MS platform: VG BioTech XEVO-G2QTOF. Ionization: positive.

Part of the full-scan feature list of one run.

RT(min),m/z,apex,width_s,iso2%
6.38,153.127,2.2e2,5,-
6.38,708.380,1.2e2,2,-
6.38,537.181,2.3e2,6,-
6.38,459.307,2.1e2,3,-
6.38,158.005,2.0e2,2,-
6.38,224.171,1.3e2,5,-
6.39,184.982,2.2e2,7,-
6.39,516.270,1.9e2,3,-
6.39,579.202,1.6e2,2,-
6.39,459.318,1.4e2,3,-
6.39,523.221,1.2e2,3,-
6.39,483.244,1.1e2,2,-
6.39,449.123,1.1e2,3,-
6.39,467.217,1.4e2,3,-
6.39,529.281,1.3e2,3,-
6.40,544.294,4.2e2,3,-
6.40,707.352,2.1e2,2,-
6.40,483.226,1.9e2,2,-
6.40,163.034,1.9e2,3,-
6.40,481.239,1.1e2,3,-
6.40,544.284,3.0e2,4,-
6.40,529.302,2.5e2,5,-
6.40,467.239,2.4e2,4,-
6.40,110.019,2.4e2,3,-
6.40,169.979,2.3e2,3,-
6.40,1004.412,2.0e2,2,-
6.40,171.141,1.7e2,1,-
6.40,499.241,1.5e2,2,-
6.41,509.183,3.8e2,1,-
6.41,188.956,1.6e2,2,-
6.41,158.956,3.1e2,3,-
6.41,311.108,2.3e2,4,-
6.41,163.040,2.1e2,3,-
6.41,982.493,1.8e2,3,-
6.41,223.987,1.3e2,2,-
6.42,515.226,2.9e2,2,-
6.42,505.217,1.2e2,4,-
6.42,527.206,1.2e2,3,-
6.42,545.292,1.2e2,1,-
6.42,153.122,1.1e2,2,-
